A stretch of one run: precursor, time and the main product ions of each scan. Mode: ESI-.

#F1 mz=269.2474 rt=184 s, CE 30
# m/e	Abund
269.179	5
269.221	22
269.247	999

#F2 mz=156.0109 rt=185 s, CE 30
# m/e	Abund
78.972	31
79.979	29
92.049	478
156.011	999

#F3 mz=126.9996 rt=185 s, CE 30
# m/e	Abund
126.903	999

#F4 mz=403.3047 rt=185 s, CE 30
# m/e	Abund
74.986	194
120.484	241
139.520	195
169.524	238
198.274	999
198.293	286
304.227	300
314.303	254

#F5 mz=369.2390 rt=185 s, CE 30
# m/e	Abund
83.049	824
99.007	999
137.722	413
188.430	433
201.381	799
221.183	386
233.339	447
233.440	480

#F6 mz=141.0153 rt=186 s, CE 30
# m/e	Abund
102.251	999
105.546	729

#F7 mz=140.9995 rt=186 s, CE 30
# m/e	Abund
83.033	999
105.900	959
112.335	910
115.482	978

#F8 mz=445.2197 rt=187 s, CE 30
# m/e	Abund
72.821	800
86.151	685
129.737	744
146.777	701
152.319	680
167.520	688
331.268	999
415.297	835
433.600	861

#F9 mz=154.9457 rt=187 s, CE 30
# m/e	Abund
72.992	12
85.899	7
154.946	999

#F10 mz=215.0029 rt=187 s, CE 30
# m/e	Abund
93.052	54
143.999	54
147.099	119
149.115	236
154.946	999
172.956	184
196.993	130

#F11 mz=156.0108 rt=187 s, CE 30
# m/e	Abund
79.980	39
92.049	449
156.011	999

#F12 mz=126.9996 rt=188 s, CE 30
# m/e	Abund
79.093	920
83.912	868
88.637	999
104.294	910
112.537	974

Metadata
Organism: Homo sapiens
Instrument: Thermo Q Exactive Plus Orbitrap
Preparation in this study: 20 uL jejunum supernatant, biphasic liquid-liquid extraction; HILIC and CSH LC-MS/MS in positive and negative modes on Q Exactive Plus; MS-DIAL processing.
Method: CSH, negative mode
Time: time point 1
Material: jejunum lumen supernatant
Sample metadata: factor: Time point 1
Study: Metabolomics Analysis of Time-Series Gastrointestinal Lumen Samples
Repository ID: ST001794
